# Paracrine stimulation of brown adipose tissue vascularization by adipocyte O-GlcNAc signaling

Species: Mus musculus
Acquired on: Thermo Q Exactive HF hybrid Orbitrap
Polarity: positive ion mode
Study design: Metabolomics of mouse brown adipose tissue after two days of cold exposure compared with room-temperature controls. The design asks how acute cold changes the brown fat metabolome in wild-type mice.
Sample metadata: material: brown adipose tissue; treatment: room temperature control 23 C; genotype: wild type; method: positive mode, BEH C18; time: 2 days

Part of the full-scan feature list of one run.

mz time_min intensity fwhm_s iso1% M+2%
200.165 9.63 9.1e5 3 - -
545.389 9.63 8.1e5 3 - -
315.238 9.63 6.5e5 3 - -
283.135 9.63 6.1e5 3 - -
380.277 9.63 5.9e5 3 - -
313.169 9.63 5.6e5 3 - -
326.162 9.63 5.2e5 2 - -
282.138 9.63 3.6e5 2 - -
234.058 9.63 3.5e5 4 - -
285.136 9.63 3.4e5 2 - -
183.138 9.63 3.0e5 6 - -
134.118 9.64 3.6e6 6 - -
285.174 9.64 1.3e6 3 - -
314.165 9.64 7.2e5 3 - -
358.188 9.64 4.2e5 3 - -
347.188 9.64 3.8e5 3 - -
333.248 9.64 3.4e5 3 - -
349.274 9.65 1.8e6 3 24 -
294.219 9.65 1.2e6 3 23 -
403.282 9.65 7.8e5 3 - -
259.650 9.65 5.2e5 2 - -
267.157 9.65 3.9e5 6 - -
253.141 9.65 3.6e5 6 - -
365.266 9.65 2.9e5 3 - -
340.216 9.66 2.2e6 2 - -
74.060 9.66 1.5e6 14 - -
301.321 9.66 1.4e6 2 23 -
262.272 9.66 1.3e6 3 - -
356.188 9.66 1.1e6 3 - -
134.959 9.66 9.5e5 9 - -
149.012 9.66 8.8e5 5 - -
164.985 9.66 8.7e5 9 - -
176.985 9.66 5.5e5 5 - -
150.969 9.66 5.4e5 10 - -
376.319 9.66 4.1e5 4 - -
535.521 9.66 4.1e5 3 - -
177.007 9.66 4.0e5 3 - -
355.191 9.66 4.0e5 2 - -
354.337 9.66 3.5e5 3 - -
388.254 9.66 3.2e5 81 - -
168.981 9.66 3.1e5 13 - -
213.168 9.66 3.1e5 6 - -
460.280 9.67 3.3e6 3 20 -
132.958 9.67 2.9e6 5 - -
238.626 9.67 2.4e6 2 - -
131.962 9.67 1.9e6 4 - -
161.012 9.67 1.4e6 3 - -
173.985 9.67 1.1e6 9 - -
118.979 9.67 6.2e5 4 - -
129.980 9.67 3.8e5 3 - -
172.988 9.67 3.4e5 4 - -
106.964 9.67 3.2e5 5 - -
141.089 9.67 2.8e5 19 - -
172.095 9.68 2.2e6 10 - -
548.372 9.68 1.9e6 3 30 -
185.115 9.68 1.0e6 13 - -
169.120 9.68 5.7e5 9 - -
335.255 9.68 3.1e5 2 - -
510.356 9.69 2.7e6 3 27 -
301.141 9.69 1.7e6 13 - -
347.125 9.69 1.4e6 12 23 -
427.303 9.69 9.7e5 3 - -
570.353 9.69 8.3e5 3 - -
241.177 9.69 5.1e5 11 - -
183.136 9.69 4.6e5 7 - -
228.121 9.69 3.7e5 2 - -
205.086 9.69 3.3e5 8 - -
309.227 9.70 3.2e6 3 - -
352.246 9.70 2.8e6 11 - -
352.178 9.70 2.7e6 3 24 49
308.154 9.70 2.5e6 3 - -
311.189 9.70 2.4e6 3 18 -
325.205 9.70 2.2e6 3 20 -
299.196 9.70 2.1e6 2 - -
547.404 9.70 2.1e6 3 37 -
350.178 9.70 2.0e6 3 - -
100.112 9.70 1.7e6 15 - -
210.110 9.70 1.3e6 3 - -
339.184 9.70 1.3e6 3 - -
140.068 9.70 1.1e6 12 - -
563.376 9.70 9.1e5 2 - -
338.342 9.70 9.0e5 10 - -
340.180 9.70 8.7e5 2 - -
277.201 9.70 7.2e5 3 - -
326.305 9.70 6.9e5 2 - -
340.169 9.70 6.4e5 2 - -
559.518 9.70 6.2e5 4 - -
280.105 9.70 5.0e5 8 - -
349.182 9.70 4.6e5 5 - -
307.156 9.70 4.3e5 2 - -
457.350 9.70 3.1e5 5 - -
482.361 9.70 3.7e6 3 31 -
341.177 9.70 3.1e6 3 15 -
537.536 9.70 3.1e6 3 42 -
277.214 9.70 2.1e6 2 - -
506.361 9.70 2.0e6 2 24 -
327.162 9.70 1.5e6 3 - -
237.221 9.70 1.3e6 3 22 -
574.451 9.70 1.3e6 2 - -
309.242 9.70 1.2e6 2 - -
372.249 9.70 6.8e5 2 - -
364.342 9.70 5.7e5 5 - -
496.422 9.70 5.1e5 5 - -
239.149 9.70 4.8e5 190 - -
280.162 9.70 4.0e5 32 - -
151.097 9.70 3.1e5 10 - -
501.377 9.70 3.0e5 5 - -
242.284 9.70 3.0e5 29 - -
76.064 9.71 4.0e6 3 - -
76.065 9.71 2.8e6 4 - -
305.259 9.71 2.0e6 4 - -
313.321 9.71 8.9e5 4 - -
590.422 9.71 8.7e5 2 - -
76.315 9.71 8.1e5 3 - -
198.185 9.71 7.8e5 5 - -
302.943 9.71 6.8e5 5 - -
561.536 9.71 6.7e5 3 - -
369.297 9.71 6.5e5 5 - -
76.315 9.71 5.2e5 4 - -
114.092 9.71 3.6e5 7 - -
125.096 9.71 3.2e5 12 - -
247.242 9.72 2.8e6 5 25 -
70.819 9.72 1.9e6 5 - -
301.253 9.72 1.6e6 2 36 -
70.820 9.72 1.4e6 5 - -
569.560 9.72 1.4e6 3 45 -
281.957 9.72 1.3e6 3 - -
140.888 9.72 1.2e6 3 - -
283.290 9.72 1.2e6 4 - -
212.201 9.72 1.1e6 3 - -
302.941 9.72 8.6e5 4 - -
91.054 9.72 8.4e5 4 - -
486.296 9.72 8.3e5 2 - -
283.595 9.72 8.3e5 3 - -
280.972 9.72 8.0e5 3 - -
240.232 9.72 7.6e5 3 - -
170.154 9.72 5.8e5 4 - -
141.137 9.72 5.6e5 3 - -
135.117 9.72 5.5e5 9 - -
452.395 9.72 5.5e5 5 - -
156.139 9.72 5.3e5 4 - -
128.107 9.72 4.6e5 3 - -
142.123 9.72 4.6e5 5 - -
111.081 9.72 3.6e5 10 - -
94.041 9.72 3.5e5 8 - -
100.076 9.72 3.5e5 6 - -
172.170 9.72 3.3e5 16 - -
366.232 9.73 2.2e6 4 32 -
382.204 9.73 1.6e6 4 - -
140.886 9.73 1.6e6 3 - -
382.170 9.73 1.1e6 3 - -
367.203 9.73 9.5e5 2 - -
664.439 9.73 8.1e5 2 - -
163.148 9.73 6.5e5 4 - -
184.170 9.73 5.7e5 3 - -
381.207 9.73 5.6e5 3 - -
413.324 9.73 4.9e5 5 - -
283.587 9.73 4.4e5 5 - -
280.979 9.73 4.2e5 5 - -
121.101 9.73 3.9e5 9 - -
177.164 9.73 3.9e5 6 - -
540.448 9.73 3.9e5 4 - -
141.139 9.73 3.8e5 4 - -
384.204 9.73 3.5e5 3 - -
367.194 9.74 3.2e6 2 20 -
383.167 9.74 2.6e6 3 23 44
311.237 9.74 2.0e6 3 - -
161.133 9.74 6.0e5 2 - -
82.311 9.74 4.9e5 2 - -
245.154 9.74 4.8e5 3 - -
123.117 9.74 4.6e5 3 - -
361.274 9.74 4.2e5 3 - -
369.240 9.75 2.5e6 3 - -
239.237 9.75 1.6e6 3 - -
683.543 9.75 1.4e6 2 - -
88.315 9.75 1.0e6 3 - -
325.321 9.75 7.5e5 4 - -
408.368 9.75 7.4e5 5 - -
88.316 9.75 7.3e5 3 - -
195.123 9.75 5.3e5 185 - -
350.255 9.75 4.8e5 5 - -
257.247 9.75 4.1e5 3 - -
325.271 9.75 3.2e5 5 - -
182.903 9.75 2.9e5 3 - -
141.959 9.76 3.7e6 2 - -
116.986 9.76 3.4e6 3 - -
415.237 9.76 1.2e6 2 - -
337.292 9.76 8.6e5 3 - -
508.377 9.76 8.0e5 3 - -
76.076 9.76 7.4e5 9 - -
376.342 9.76 3.6e5 3 - -
343.194 9.77 4.2e6 3 25 -
363.163 9.77 8.7e5 2 - -
519.450 9.77 6.7e5 2 - -
280.975 9.77 5.5e5 6 - -
283.592 9.77 5.3e5 5 - -
151.148 9.77 3.5e5 4 - -
191.180 9.77 3.2e5 6 - -
274.274 9.77 3.2e5 12 - -
161.096 9.77 3.1e5 7 - -
